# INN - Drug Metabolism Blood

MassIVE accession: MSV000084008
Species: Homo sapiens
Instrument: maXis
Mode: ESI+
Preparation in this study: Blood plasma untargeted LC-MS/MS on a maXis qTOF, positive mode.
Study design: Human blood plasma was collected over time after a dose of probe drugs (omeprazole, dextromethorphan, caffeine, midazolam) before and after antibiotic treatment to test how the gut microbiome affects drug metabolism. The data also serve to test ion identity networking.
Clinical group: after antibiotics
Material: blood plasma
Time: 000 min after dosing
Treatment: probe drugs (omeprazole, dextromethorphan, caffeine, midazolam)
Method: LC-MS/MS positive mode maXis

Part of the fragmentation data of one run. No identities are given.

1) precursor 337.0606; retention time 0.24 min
337.0630 100
80.9479 11
204.0276 11
203.0586 7
132.0039 6
279.0511 6
233.0484 4
222.8846 4
235.0557 4
286.8759 4
96.9217 4
218.9191 4
182.0303 3
189.0589 3
293.0737 3
119.0126 3
204.0869 3
232.9813 3
143.0284 3
206.8929 3
219.0229 3
217.0559 3
203.0233 2
276.0675 2
288.8777 2
151.9375 2
158.9588 2
160.0359 2
172.9758 2
295.0356 2
146.0156 2
309.0522 2
244.8811 2
98.9209 2
262.8812 2
265.0660 2

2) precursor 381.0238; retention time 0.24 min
203.0519 100
381.0294 49
323.0197 15
199.9930 12
80.9485 12
198.8587 8
200.0369 8
164.9293 7
262.9217 7
254.8249 6
207.0133 6
200.9110 6
339.0416 6
226.0036 5
274.9110 5
345.9695 5
196.8963 5
134.0178 5
337.0250 5
253.0181 5
191.0353 5
82.9440 4
112.8986 4
237.0846 4
201.0693 4
266.8404 4
187.0378 4
206.8870 4
138.9029 4
244.7853 4
264.9733 4
202.8599 4
256.8194 3
314.8219 3
140.9060 3
200.8613 3

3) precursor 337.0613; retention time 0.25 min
337.0616 100
279.0546 13
204.0230 9
132.0025 6
203.0755 4
138.0520 4
247.0661 3
178.0081 3
217.0541 3
233.0504 3
203.0550 2
205.0280 2
221.0877 2
96.9202 2
175.0457 2
160.0341 2
281.0778 2
172.9797 2
280.0613 1
248.0661 1
234.0600 1
235.0737 1
261.0569 1
164.9315 1
219.0258 1
293.0660 1
148.9809 1
294.0741 1
90.9796 1
191.0772 1
208.8945 1
214.8914 1
199.9936 1
277.0429 1
278.0597 1
114.8944 1

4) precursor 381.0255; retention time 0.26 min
203.0525 100
381.0213 60
80.9482 23
82.9437 18
199.9896 12
204.0563 12
164.9328 10
206.8909 8
132.9860 6
200.8565 6
207.0086 5
214.8914 5
221.0627 5
283.0248 5
319.0742 4
255.0250 4
254.8257 4
274.9160 3
323.0240 3

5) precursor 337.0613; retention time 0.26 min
337.0616 100
204.0236 13
279.0589 9
203.0763 5
138.0519 4
146.0187 3
247.0650 3
175.0467 3
132.0039 3
233.0468 3
178.0088 2
293.0652 1
162.0494 1
221.0889 1
280.0592 1
221.0487 1
90.9779 1
182.0423 1
217.0641 1
96.9241 1
160.0327 1
219.0238 1
205.0328 1
277.0421 1
248.0713 1
138.0989 1
204.0756 1
155.0467 1
222.1013 1
189.0542 1
261.0463 1
139.0577 1
231.2245 1
291.0557 1
155.0759 1

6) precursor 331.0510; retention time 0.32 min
331.0520 100
305.0656 14
287.0572 12
269.0414 12
243.0651 9
261.0728 5
207.0434 5
201.0542 4
225.0485 3
271.0231 3
199.0734 3
242.9995 3
214.0341 2
155.0492 2
209.0292 2
114.9711 2
126.0199 2
172.0316 2
277.0746 2
235.0977 2
109.9870 2
114.0631 2
198.0109 2
134.9796 2
184.0509 2
243.0307 2
112.0040 2
208.0484 2
251.0319 1
307.0517 1
150.0530 1
203.0519 1
263.0846 1
288.0521 1
289.0467 1
179.0448 1

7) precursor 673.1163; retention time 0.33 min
673.1125 100
337.0614 64
315.0779 53
381.0286 31
338.0609 10
670.0987 8
317.0824 7
382.0183 6
359.0288 5
377.0208 4
237.0013 4
456.9395 4
257.0197 4
331.0563 4
671.0606 3
382.1420 3
269.0486 3
339.0573 3
355.0003 3
403.0081 3
501.9670 3
634.8674 3
354.0379 3
375.0176 3
309.0362 3
175.0455 3
203.0763 3
291.0526 3
495.0061 2
233.0258 2
324.0283 2
384.9617 2
435.0606 2
454.9535 2
403.9920 2
420.9835 2

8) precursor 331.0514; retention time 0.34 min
331.0521 100
287.0522 13
305.0700 10
225.0538 7
243.0617 5
261.0783 4
269.0433 3
287.1107 3
288.0637 2
164.9229 2
165.0112 2
157.0311 2
226.0639 2
125.0920 2
186.0058 1
227.0398 1
164.0425 1
198.0377 1
201.0579 1
250.0736 1
203.0462 1
297.0187 1
161.0139 1
174.0027 1
160.0157 1
197.0073 1
271.0278 1
143.0182 1
251.0208 1
288.0098 1
143.9933 1
287.9758 1
293.0479 1
168.9695 1
207.0434 1

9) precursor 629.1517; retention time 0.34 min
337.0612 100
315.0775 15
338.0641 11
629.1491 7
204.0228 3

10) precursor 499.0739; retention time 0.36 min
331.0449 100
305.0659 23
349.0657 23
287.0486 17
288.0571 11
228.9938 10
269.0429 9
211.0137 9
410.0475 9
381.0288 9
309.0095 8
376.0001 8
199.0749 8
206.9767 7
407.1388 7
166.9134 7
195.0378 6
243.0660 6
271.0543 6
207.0443 6
261.0845 6
290.0417 6
241.0487 6
353.0475 6
412.0449 6
164.9210 5
224.9927 5
367.9971 5
372.0690 5
220.9976 5
350.0576 5
356.0082 5
231.0709 4
243.2337 4
181.0648 4
236.9984 4

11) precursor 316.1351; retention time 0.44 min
316.1332 100
182.0406 42
256.0577 32
257.0737 22
132.1022 15
267.0196 15
274.9773 14
143.0297 13
197.1022 13
126.0893 13
154.0081 12
235.1287 12
136.0363 12
156.0160 12
201.0038 11
110.0223 10
314.0934 10
239.0682 10
183.0607 8
259.0844 8
182.0824 8
135.0007 7
298.1220 7

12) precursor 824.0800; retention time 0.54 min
644.0104 100
204.0540 19
203.0519 17
645.0320 15
730.0355 14
478.0145 13
200.1355 12
639.9748 11
737.4131 10
667.9897 10
644.9719 10
600.9072 9
622.3612 9
734.2076 8
462.8161 7
646.0270 7
647.0153 7
677.0370 7
742.1583 7
448.6897 6
655.0151 6
645.6773 6
529.0070 5
743.0063 5

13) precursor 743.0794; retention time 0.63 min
644.0164 100
684.9767 32
645.0117 26
188.0689 12
388.0715 11
359.9237 11
705.9617 11
629.7225 11
619.0181 10
577.4658 10
634.7890 10
127.0739 10
376.9813 9
647.5540 9
713.9901 9
616.9437 8
646.4739 8
414.0971 8
461.0252 8
472.9384 8
539.0398 7
458.5456 7
622.0306 7
710.9538 7
643.8678 6
644.8720 6
739.0532 6
210.0469 6
211.0544 6
645.9894 5

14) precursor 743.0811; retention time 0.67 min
644.0100 100
645.0046 11
122.0585 10
653.9033 6
427.8906 5
346.9970 5
645.9262 5
664.0194 5
515.1501 5
478.9417 4
598.7488 4
646.0352 4
466.1066 4
439.9557 4
643.9357 4
705.9424 4
562.9397 3
243.1061 3
553.9108 3

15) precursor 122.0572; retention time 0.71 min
122.0573 100
120.0775 7
113.9624 5

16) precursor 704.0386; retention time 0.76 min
644.0134 100
645.0076 21
167.0291 7
437.8736 6
441.7268 6
603.0833 6
552.9382 5
687.4536 5
315.0666 5
524.6843 5
546.8812 4
646.0418 4
552.7751 4
389.8852 3
555.0282 3
213.0436 3
502.8512 3
676.8106 3

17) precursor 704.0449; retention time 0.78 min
644.0107 100
645.0150 21
646.0109 6
366.9313 4
458.9616 4
569.1848 4
236.9168 3
537.8683 3
403.0137 3
500.8736 3

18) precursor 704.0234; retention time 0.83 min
644.0117 100
645.0179 25
84.0803 8
622.0770 5
530.8219 4
463.9480 4
525.0549 4
641.3932 4
658.8068 4
701.9681 4
610.9291 3
412.9716 3
644.9571 3
511.0797 3
572.8580 3
609.8624 3
682.4022 3

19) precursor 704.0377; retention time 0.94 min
644.0125 100
645.0121 15
646.0114 6
120.9888 3

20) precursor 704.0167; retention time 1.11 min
644.0134 100
645.0087 29
83.0596 5
314.9035 5
84.0796 4
570.9178 4
456.8571 4
685.9723 3

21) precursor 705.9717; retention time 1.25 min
644.0123 100
645.0118 17
84.0794 6
690.0132 5
646.0202 4
359.0263 4
643.9199 4
644.8143 4
514.0458 3
637.9777 3
647.0143 3
685.9746 3

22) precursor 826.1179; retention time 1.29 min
622.0275 100
205.0980 45
623.0220 26
188.0712 19
644.0294 9
206.0622 8
624.0344 8
731.0853 8
203.0550 7
329.9543 7
457.9832 7
204.9753 6
643.9957 6
502.9437 6
736.0805 6
747.0021 6
678.8237 6
514.8480 5
532.3478 5
737.9930 5
651.0396 5
206.0979 5
531.0492 5
291.9362 5
557.9633 5
334.9214 3

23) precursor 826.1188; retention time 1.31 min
622.0303 100
205.0953 22
188.0685 18
623.0306 12
189.0706 6
644.0013 5
333.9638 4
624.0433 4
539.9996 3

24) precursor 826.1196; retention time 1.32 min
622.0288 100
205.0957 26
188.0683 15
623.0189 10
206.1003 6
644.0173 4

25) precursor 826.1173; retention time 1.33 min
622.0308 100
205.0946 25
188.0696 21
623.0234 12
393.9709 6
644.0125 5
206.0980 3
558.0112 3
207.1087 3
621.9381 3
624.0325 3

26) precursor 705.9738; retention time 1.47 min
644.0161 100
602.0370 10
645.0259 10
646.0200 3

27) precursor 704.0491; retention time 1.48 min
644.0139 100
645.0161 18
340.9898 4
643.7861 4
560.9396 3
644.5043 3
525.8926 3
685.9819 3

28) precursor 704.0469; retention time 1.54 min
644.0095 100
645.0099 21
643.9431 5
80.9470 4
412.8392 3
350.0082 3

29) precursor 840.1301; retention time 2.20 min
644.0086 100
674.8351 14
623.1909 13
445.9377 13
722.8677 11
673.5357 10
694.7676 10
216.0567 9
644.9881 9
488.6881 9
666.8929 9
750.2531 9
685.0195 8
425.9897 8
644.7332 8
738.6993 8
491.9762 7
646.0182 7
803.0423 6
324.9691 6
543.8890 6
446.1542 6
536.9328 6
710.7657 6
706.7207 5
447.4497 5

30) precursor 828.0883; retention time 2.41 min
828.0864 100
129.1005 24
774.1389 23
745.1257 18
812.2253 18
226.1163 17
644.0144 16
645.0096 15
803.0499 15
782.5518 15
669.6655 15
807.7265 14
415.1921 12
235.0895 12
825.9117 12
826.4224 12
577.2357 11
798.6570 11
86.0998 11
649.8876 11
789.0255 11
794.8569 11
386.6865 10
490.9731 10
819.9480 10
600.1935 10
613.3416 10
787.3782 10
814.9210 10

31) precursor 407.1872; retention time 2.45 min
407.1869 100
140.0722 14
349.1910 13
260.9956 13
387.0193 13
258.9994 12
295.1341 11
189.0480 10
216.0870 9
173.0750 8
351.6558 7
358.9810 6
350.7986 6
297.0549 5

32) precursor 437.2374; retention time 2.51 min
437.2397 100
394.2534 27
357.9661 11
226.9630 11
229.0070 11
388.9502 11
337.9447 10
380.4505 10
263.1610 10
384.9211 10
288.1451 9
164.1210 8
310.3501 8
314.9837 8
236.9724 7
317.8545 7
293.0275 5
410.2433 5
322.1915 5

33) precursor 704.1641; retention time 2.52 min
644.0120 100
274.0915 27
645.0029 13
169.0654 9
186.0762 7
276.1014 7
232.0883 7
198.0533 6
298.1756 6
173.1319 6
184.0539 6
384.7216 6
429.2406 6
440.0274 6
250.1313 5
650.6798 5
672.4098 5
607.2273 5
608.0059 5
219.1093 5
552.9177 5
301.0714 5
204.0268 5
138.0552 4
367.2009 4
624.9537 4
421.2354 4
487.0085 4
595.7881 4
275.0896 4
574.8510 4
625.9208 4
525.2832 4

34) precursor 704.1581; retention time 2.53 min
274.0922 100
644.0054 86
204.0842 26
201.1261 20
215.0596 17
292.1081 16
525.2955 13
127.0355 13
228.1318 13
554.3328 13
197.0437 13
622.0136 12
607.6577 12
627.3145 11
645.0114 11
173.1279 10
196.0613 10
491.2827 10
456.2495 10
627.3566 9
641.0699 9
241.1545 9
381.0330 9
598.8333 9
370.2181 9
535.4075 9
226.1193 8
268.8904 8
496.2806 8
582.0067 8
627.0081 8
342.1804 8
434.8053 8
566.9606 8
621.3031 8
396.2509 8

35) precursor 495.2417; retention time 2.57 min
495.2398 100
350.0732 10
300.9590 9
361.1378 9
325.1169 8
245.0664 7
375.1480 7
314.7951 7
446.0687 6
455.0581 6
395.9731 5
428.8470 5
437.2361 5

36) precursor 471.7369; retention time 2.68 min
86.0964 100
132.0998 32
87.0992 18
324.1454 18
397.1254 17
245.1809 15
346.9622 14
381.1468 13
426.1646 12
224.1126 11
456.0636 11
80.9466 10
107.9613 10
392.1884 10
430.8927 10
259.1269 9
296.1460 9
371.0134 9
333.2186 9
408.7002 9
398.1898 9
405.0370 9
307.1263 8
280.1263 8
373.2175 8
397.1753 8
398.3693 8
412.1613 8
129.0647 8
306.1068 8
453.3333 8
272.9692 7
316.1243 7
330.9529 7
435.1812 7
195.0814 7

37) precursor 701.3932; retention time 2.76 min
644.0129 100
701.3951 25
645.0121 20
83.0241 15
641.0103 9
452.1079 7
468.2326 7
145.0943 6
591.6985 6
599.9769 6
621.0276 6
582.0173 6
120.0023 6
424.9106 6
229.9239 6
300.1360 6
597.0375 6
369.1219 5
299.0633 5
301.1151 5
409.0273 5
444.8404 5
637.9313 5
483.8024 5
367.0064 4
475.9929 4
221.0383 3

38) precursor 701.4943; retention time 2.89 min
701.4918 100
644.0076 74
645.0147 15
385.8850 8
578.9788 8
463.1916 8
607.0140 8
236.9951 7
543.9990 7
594.3917 7
602.1854 7
503.8878 6
358.9921 6
471.0288 6
582.0026 6
412.8926 6
662.8889 6
436.7411 5
334.9319 5
522.0037 5
558.5817 5
559.8036 5
542.7997 5
544.0691 5
231.1491 5
678.8978 4
548.9793 4
558.0988 4
602.7412 4

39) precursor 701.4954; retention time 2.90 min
644.0090 100
701.4965 40
645.0193 9
316.1343 8
441.3102 7
645.2266 7
405.2083 6
528.8464 6
643.8536 6
552.2034 6
268.9695 6
135.0036 5
506.9660 5
561.9922 5
574.6910 5
588.1177 5
82.9448 5
622.0339 5
625.6833 5
646.1066 5
484.8198 4
522.8541 4
268.9030 4
647.6997 4
354.9206 3
396.9842 3
430.9779 3
515.9319 3
641.1816 3
653.1701 3
656.8538 3
290.9773 3
433.6849 3

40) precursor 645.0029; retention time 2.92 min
645.0018 100
227.7820 47
356.9146 32
135.0047 30
552.9765 30
304.9943 29
345.1488 29
549.0347 29
521.0186 28
617.7748 27
344.9269 26
587.0564 26
460.8051 23
571.9518 23
564.7768 21
372.9631 20
429.1715 19
475.0849 18
412.1714 17
553.0480 17
555.1959 17
